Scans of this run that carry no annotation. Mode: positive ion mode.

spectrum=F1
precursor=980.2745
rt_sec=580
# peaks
147.065   1
207.032   1
221.084   5
225.043   1
239.094   1
266.998   1
281.051   10
295.102   3
299.061   3
341.018   5
355.069   14
359.027   1
369.122   2
415.036   4
429.088   20
489.053   1
503.106   17
577.124   1
725.162   1
963.249   3
977.125   1
980.273   100

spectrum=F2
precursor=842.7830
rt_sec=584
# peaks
223.064   25
267.001   16
281.051   42
282.051   14
297.081   19
299.063   13
341.016   26
355.069   100
356.069   45
357.067   27
371.101   74
372.102   34
373.099   22
429.088   33
430.089   23
431.084   13
445.119   33
446.119   21
545.454   35
571.466   14
599.500   14
825.696   13

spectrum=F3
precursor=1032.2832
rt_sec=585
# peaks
69.049   8
223.069   6
281.051   10
283.042   4
283.068   4
341.030   5
344.011   6
355.080   32
356.079   19
357.064   16
358.069   13
371.101   11
372.103   26
373.105   20
374.101   12
429.085   8
446.113   24
447.109   4
684.283   7
954.562   8
996.643   5
1032.273   100

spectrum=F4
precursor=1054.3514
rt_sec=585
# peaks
88.114   23
89.122   3
281.062   2
355.058   1
355.074   1
371.114   1
373.089   4
1054.345   100

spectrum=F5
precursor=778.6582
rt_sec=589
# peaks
193.015   5
221.047   12
237.041   10
239.057   4
253.038   4
271.049   3
461.300   7
473.328   18
479.295   6
489.322   5
491.343   21
507.328   4
507.450   5
519.434   4
521.461   5
535.466   4
563.503   7
577.522   16
725.613   4
743.615   100
760.653   9
761.629   35

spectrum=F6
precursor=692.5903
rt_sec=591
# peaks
149.136   11
151.074   3
153.096   6
177.093   7
187.102   7
189.129   3
191.108   10
191.177   6
191.206   3
201.130   9
205.203   4
219.139   11
397.307   10
415.310   36
450.101   5
455.349   8
455.363   4
599.241   3
657.317   6
675.530   7
675.564   63
692.587   100

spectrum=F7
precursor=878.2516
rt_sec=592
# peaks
73.049   2
207.033   4
221.084   4
223.063   14
225.042   3
266.999   13
268.977   2
281.051   35
285.009   4
297.083   13
299.061   8
341.018   28
355.070   100
359.027   6
371.101   81
415.034   6
429.088   44
445.119   36
503.106   12
519.137   6
577.122   3
878.253   84

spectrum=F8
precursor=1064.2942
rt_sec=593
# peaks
184.070   3
207.032   3
221.085   3
223.064   10
266.999   8
268.981   2
281.051   16
285.010   2
297.082   11
299.064   11
341.019   20
355.069   75
359.025   5
371.100   100
429.086   47
445.121   59
503.098   9
519.104   2
519.139   5

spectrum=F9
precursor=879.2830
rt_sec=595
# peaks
223.064   13
267.001   12
268.003   7
281.051   37
282.050   9
283.044   6
297.081   14
299.060   11
341.016   29
342.017   7
355.069   100
356.070   37
357.067   17
359.033   7
371.099   81
372.100   25
373.101   16
429.087   45
430.086   15
431.086   10
445.118   32
503.103   9

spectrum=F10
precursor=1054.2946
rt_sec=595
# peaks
207.032   1
221.084   6
225.042   1
239.095   1
266.999   1
281.051   8
295.103   3
299.061   3
341.017   4
355.069   23
359.028   1
369.121   2
415.035   3
429.088   14
489.053   1
503.106   12
577.124   4
799.177   1
1021.235   1
1037.264   6
1050.903   1
1054.291   100

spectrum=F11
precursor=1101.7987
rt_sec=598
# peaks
223.063   5
267.001   2
281.052   8
297.082   5
299.062   3
341.018   8
342.022   3
355.069   30
356.066   7
371.100   37
372.103   7
415.032   2
429.087   17
430.087   4
445.118   17
446.120   6
503.106   4
519.140   5
520.131   3
667.181   3
1057.608   3
1101.796   100

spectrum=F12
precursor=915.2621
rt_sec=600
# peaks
88.113   3
207.030   4
221.084   5
223.064   12
225.042   3
266.998   10
281.050   30
285.008   4
297.082   11
299.061   9
341.017   26
355.069   100
359.025   7
371.100   75
415.036   3
429.087   47
445.118   39
503.107   13
519.140   5
601.514   3
603.528   13
915.262   93

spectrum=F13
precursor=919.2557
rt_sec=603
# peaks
281.051   33
297.083   23
341.023   25
343.018   37
355.071   82
356.071   40
357.069   64
358.069   44
359.070   34
371.103   47
373.098   77
374.102   32
429.086   22
431.081   24
432.087   39
445.125   29
446.118   20
447.120   31
504.131   18
597.474   28
901.725   58
919.243   100

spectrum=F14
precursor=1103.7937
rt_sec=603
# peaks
221.093   7
268.000   7
281.052   9
355.070   24
356.064   10
371.099   31
372.114   8
373.097   19
429.093   8
430.084   15
445.125   28
446.115   13
447.118   11
503.101   7
506.097   9
737.448   18
875.711   25
877.711   7
1008.590   15
1041.617   12
1067.719   13
1103.790   100

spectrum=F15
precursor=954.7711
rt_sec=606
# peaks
223.063   6
266.998   6
281.051   14
282.052   6
297.082   6
341.017   11
342.018   6
355.069   41
356.070   21
357.068   20
358.068   6
371.100   38
372.102   20
373.098   18
374.100   6
429.087   17
430.088   12
431.086   11
445.118   16
446.118   12
447.117   9
954.768   100

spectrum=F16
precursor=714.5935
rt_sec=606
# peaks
123.117   2
135.117   4
147.118   4
149.130   5
159.114   2
161.132   14
165.163   5
243.207   3
257.226   6
367.347   30
369.349   100
385.368   7

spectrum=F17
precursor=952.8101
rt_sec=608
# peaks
223.064   10
266.998   11
281.051   30
282.051   5
285.010   4
297.081   12
299.062   8
341.017   26
342.018   5
355.070   100
356.069   23
359.027   7
371.100   87
372.102   21
415.036   4
429.087   50
430.088   12
445.119   44
446.119   13
503.106   11
504.110   5
519.137   6

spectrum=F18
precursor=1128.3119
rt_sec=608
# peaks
207.032   1
221.084   5
225.042   1
239.095   1
266.999   1
281.051   6
295.103   3
299.062   2
341.017   3
355.070   17
359.028   1
369.121   2
415.036   2
429.089   20
489.055   1
503.106   8
577.124   3
651.143   1
1095.256   1
1111.286   7
1124.683   1
1128.310   100

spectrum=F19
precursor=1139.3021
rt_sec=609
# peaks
221.083   2
223.063   3
266.997   1
281.052   4
299.068   1
341.015   5
355.069   16
356.071   3
359.025   2
371.102   17
372.102   2
373.097   2
429.089   14
430.095   2
431.076   2
445.119   8
446.121   3
503.106   4
504.107   2
1128.290   3
1128.336   2
1139.298   100

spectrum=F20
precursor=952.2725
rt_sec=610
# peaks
221.083   5
223.064   5
281.050   17
285.012   3
297.084   10
299.059   5
341.018   15
355.070   65
359.026   5
371.101   55
415.036   3
429.089   29
445.118   26
503.102   10
519.133   3
521.449   4
523.478   5
547.474   7
549.489   4
575.500   8
577.518   4
952.271   100

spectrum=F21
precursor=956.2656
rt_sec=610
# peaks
102.129   7
281.052   9
282.054   14
283.045   8
343.017   9
344.007   9
355.066   20
356.070   24
357.071   20
358.072   15
371.092   8
371.103   14
372.100   24
373.101   26
374.101   13
429.092   16
430.103   11
431.090   9
445.115   14
446.120   8
447.119   12
956.271   100

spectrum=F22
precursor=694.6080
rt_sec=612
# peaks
153.092   2
187.114   2
191.106   1
191.178   2
219.136   3
265.257   2
327.292   2
417.330   3
457.380   5
485.394   1
579.532   100
580.199   1
614.499   2
677.562   2
677.586   6
694.613   23

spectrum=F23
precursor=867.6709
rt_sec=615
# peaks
851.701   17
867.675   100

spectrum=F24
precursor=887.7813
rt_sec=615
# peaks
59.063   5
239.242   1
263.236   1
337.276   1
573.484   8
575.496   12
577.514   3
589.499   2
599.495   11
600.497   1
601.512   6
603.540   1
605.520   1
786.592   1
837.722   1
855.725   2
884.935   1
887.771   100

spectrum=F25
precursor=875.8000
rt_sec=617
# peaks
263.235   3
264.239   3
573.479   3
574.487   14
575.497   35
576.502   73
577.507   100
578.512   82
579.526   15
580.527   12
599.504   6
600.504   34
601.507   72
602.513   69
603.523   16
604.530   15
840.745   8
857.748   3
858.748   69
872.981   5

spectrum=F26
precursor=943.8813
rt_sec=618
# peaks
88.076   3
88.113   100
89.118   10
663.435   4
877.732   5

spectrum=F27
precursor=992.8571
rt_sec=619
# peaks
88.113   15
281.046   3
283.041   2
355.076   4
356.068   4
357.070   3
358.058   4
371.101   4
372.099   2
373.097   2
374.091   5
429.086   4
431.077   2
447.104   3
520.144   2
907.779   2
932.636   4
932.693   2
954.696   2
974.735   2
975.692   2
992.859   100

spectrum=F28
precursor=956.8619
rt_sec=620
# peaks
88.114   5
102.129   20
291.232   6
347.263   1
561.481   1
563.496   2
575.504   3
577.513   1
587.507   1
599.502   3
601.523   2
602.530   1
631.529   9
655.477   3
655.505   1
849.529   1
903.740   1
904.726   1
939.677   1
939.761   71
956.852   100

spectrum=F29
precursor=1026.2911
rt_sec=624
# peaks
207.036   1
221.082   2
223.063   5
265.021   1
266.999   4
281.050   10
285.007   3
297.081   6
299.063   3
341.018   13
355.070   47
359.029   3
371.102   43
415.034   2
429.086   26
445.118   30
503.109   6
519.139   6
577.119   2
853.724   3
903.763   1
1026.292   100

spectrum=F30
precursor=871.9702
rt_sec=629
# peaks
184.068   16
281.046   30
537.480   97
572.558   100
574.483   57
591.527   44
784.588   67

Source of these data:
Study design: Plasma lipidomics of patients with metabolic syndrome across several clinic visits, compared with control subjects. Pooled plasma, experiment pools and lipid standards serve as quality controls.
Run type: pooled QC
Dataset: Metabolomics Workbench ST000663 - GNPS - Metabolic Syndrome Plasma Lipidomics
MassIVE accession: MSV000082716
